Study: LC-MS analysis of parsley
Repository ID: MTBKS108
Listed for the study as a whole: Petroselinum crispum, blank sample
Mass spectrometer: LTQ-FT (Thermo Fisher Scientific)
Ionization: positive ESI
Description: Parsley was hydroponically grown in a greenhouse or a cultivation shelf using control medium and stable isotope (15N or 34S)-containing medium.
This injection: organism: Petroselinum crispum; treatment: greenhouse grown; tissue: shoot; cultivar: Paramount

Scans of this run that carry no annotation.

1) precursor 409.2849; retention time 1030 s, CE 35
peak	mass	rel. int.
1	307.0416	78
2	319.0699	202
3	327.9803	102
4	344.9654	76
5	347.0036	84
6	349.0917	179
7	362.9351	169
8	373.1822	78
9	379.1870	108
10	391.1446	999

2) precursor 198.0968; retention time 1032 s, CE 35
peak	mass	rel. int.
1	68.9575	358
2	80.8832	550
3	82.9784	999
4	93.0075	360
5	95.0060	424
6	97.0393	831
7	100.0467	396
8	107.0242	429
9	121.0610	532
10	179.9589	710

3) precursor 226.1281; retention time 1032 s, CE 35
peak	mass	rel. int.
1	144.9851	27
2	162.9265	76
3	180.0945	98
4	181.0256	33
5	190.9740	268
6	208.1205	999
7	208.8831	925
8	210.1535	23

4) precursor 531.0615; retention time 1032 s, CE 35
peak	mass	rel. int.
1	249.0163	37
2	276.9340	240
3	307.0494	210
4	308.9184	84
5	336.8193	87
6	351.0848	54
7	368.9919	171
8	395.0018	41
9	397.0090	999
10	512.9979	40

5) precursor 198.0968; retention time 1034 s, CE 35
peak	mass	rel. int.
1	68.9962	394
2	81.0094	493
3	82.9454	999
4	92.9688	380
5	94.9653	441
6	96.9945	961
7	107.0110	545
8	111.0328	370
9	120.9498	686
10	179.9617	764

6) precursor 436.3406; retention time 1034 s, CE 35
peak	mass	rel. int.
1	149.0060	62
2	307.1203	306
3	320.8986	22
4	361.1713	33
5	390.9872	999
6	392.2192	48
7	418.0355	54

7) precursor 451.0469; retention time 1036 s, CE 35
peak	mass	rel. int.
1	235.9330	254
2	317.1342	388
3	322.2156	424
4	353.1006	586
5	391.1926	999
6	405.3346	190
7	407.2451	244
8	415.1985	378
9	432.5107	389
10	433.2473	714

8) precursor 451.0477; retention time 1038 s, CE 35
peak	mass	rel. int.
1	271.1234	114
2	316.9939	128
3	321.8600	281
4	353.0847	181
5	362.8774	198
6	391.1173	999
7	406.9503	117
8	415.3991	200
9	432.8088	549
10	433.4262	194

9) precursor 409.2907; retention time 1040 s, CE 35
peak	mass	rel. int.
1	274.9997	63
2	279.1118	67
3	318.9743	79
4	334.1688	100
5	346.8926	60
6	349.0523	138
7	363.0552	149
8	373.0696	78
9	379.1519	153
10	391.0602	999

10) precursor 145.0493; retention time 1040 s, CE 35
peak	mass	rel. int.
1	98.9479	249
2	126.9180	999

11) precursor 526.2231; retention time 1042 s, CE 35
peak	mass	rel. int.
1	276.2825	472
2	306.1309	198
3	346.1229	243
4	347.0098	639
5	351.8880	215
6	364.1053	252
7	397.0524	999
8	427.8936	419
9	467.9247	293
10	482.1441	188

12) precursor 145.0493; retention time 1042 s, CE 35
peak	mass	rel. int.
1	98.9173	259
2	126.8958	999

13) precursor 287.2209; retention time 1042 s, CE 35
peak	mass	rel. int.
1	123.9655	321
2	125.0280	883
3	176.9766	140
4	202.9719	269
5	222.9387	191
6	225.0382	217
7	241.0782	247
8	244.1228	91
9	269.1362	999
10	277.7215	122

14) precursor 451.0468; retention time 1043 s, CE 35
peak	mass	rel. int.
1	307.0653	188
2	321.2824	136
3	322.1113	361
4	329.1395	170
5	353.0796	503
6	365.3338	121
7	370.0873	190
8	391.1208	750
9	412.7171	173
10	433.0302	999

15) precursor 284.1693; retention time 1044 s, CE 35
peak	mass	rel. int.
1	104.8680	316
2	126.9228	115
3	151.9484	145
4	230.2815	68
5	231.0133	265
6	239.1567	122
7	249.0463	999
8	266.1230	428
9	267.0351	61
10	270.0695	279

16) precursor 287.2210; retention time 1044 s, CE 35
peak	mass	rel. int.
1	124.1114	781
2	125.0506	448
3	174.8549	198
4	203.1962	300
5	206.2491	222
6	223.0280	155
7	224.9185	361
8	240.9241	445
9	251.2396	146
10	269.0427	999

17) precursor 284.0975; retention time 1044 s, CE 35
peak	mass	rel. int.
1	95.0056	190
2	104.9569	212
3	134.9078	178
4	148.9790	199
5	230.9565	403
6	247.2432	245
7	248.2062	410
8	249.0486	999
9	266.2985	271
10	270.0781	364

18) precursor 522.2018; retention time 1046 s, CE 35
peak	mass	rel. int.
1	254.1002	354
2	313.2101	567
3	318.1721	249
4	325.1116	999
5	342.7833	416
6	387.9650	233
7	393.0241	304
8	419.7401	225
9	504.0814	795
10	505.0170	780

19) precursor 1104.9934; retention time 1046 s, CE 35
peak	mass	rel. int.
1	972.8248	999

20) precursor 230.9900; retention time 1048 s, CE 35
peak	mass	rel. int.
1	142.0249	187
2	143.0226	320
3	169.0043	190
4	184.0914	138
5	185.0298	559
6	189.0783	161
7	202.1015	118
8	203.0737	209
9	212.0876	452
10	213.1024	999

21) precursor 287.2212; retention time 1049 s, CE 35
peak	mass	rel. int.
1	123.9799	510
2	124.9885	502
3	198.9437	155
4	202.9897	294
5	225.1188	296
6	227.1458	138
7	241.0495	427
8	259.1672	206
9	269.0563	999
10	277.9326	141

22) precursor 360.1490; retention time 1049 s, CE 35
peak	mass	rel. int.
1	127.0538	53
2	180.0924	72
3	198.0342	65
4	288.8882	164
5	315.3055	28
6	324.2364	226
7	324.8894	932
8	340.1019	27
9	341.3965	241
10	342.6861	999

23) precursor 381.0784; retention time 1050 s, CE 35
peak	mass	rel. int.
1	200.9695	464
2	218.9889	389
3	246.7744	85
4	251.1089	139
5	275.0671	147
6	290.9350	263
7	319.1266	388
8	335.0026	57
9	344.9327	93
10	362.9301	999

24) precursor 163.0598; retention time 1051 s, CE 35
peak	mass	rel. int.
1	84.9833	96
2	88.9936	74
3	102.9632	88
4	107.0548	650
5	116.9975	993
6	120.9772	246
7	126.8778	126
8	131.0177	80
9	134.9598	299
10	144.9283	999

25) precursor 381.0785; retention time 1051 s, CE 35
peak	mass	rel. int.
1	200.9631	284
2	219.0066	415
3	251.1887	71
4	252.0795	87
5	290.9503	178
6	318.9793	587
7	320.9140	64
8	337.2317	120
9	344.8358	81
10	362.9822	999

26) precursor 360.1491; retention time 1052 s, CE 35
peak	mass	rel. int.
1	181.1200	165
2	211.1406	190
3	226.8925	126
4	299.1045	102
5	314.9065	146
6	316.9376	123
7	324.8723	108
8	325.8938	999
9	342.9596	717
10	343.8371	920

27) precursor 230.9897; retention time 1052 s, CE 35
peak	mass	rel. int.
1	127.0247	126
2	142.1254	121
3	143.0409	256
4	147.1042	119
5	158.9238	162
6	183.9285	126
7	185.0601	340
8	203.1694	199
9	212.0591	377
10	213.0367	999

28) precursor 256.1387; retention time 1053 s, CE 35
peak	mass	rel. int.
1	96.9750	22
2	123.9331	999
3	129.9067	61
4	154.9665	63
5	196.0057	29
6	210.1165	99
7	212.1454	87
8	228.0068	45
9	238.0071	115
10	238.9646	82

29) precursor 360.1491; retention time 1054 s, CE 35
peak	mass	rel. int.
1	181.0345	174
2	270.8340	191
3	290.0494	227
4	314.7046	167
5	325.1779	473
6	326.0415	999
7	341.3765	164
8	342.3540	211
9	343.1488	743
10	343.9836	807

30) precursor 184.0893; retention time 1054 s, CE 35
peak	mass	rel. int.
1	86.0180	302
2	124.8448	78
3	138.1318	132
4	141.9643	99
5	142.9303	242
6	148.0617	381
7	156.1135	90
8	161.0469	68
9	166.0196	999
10	167.0919	63
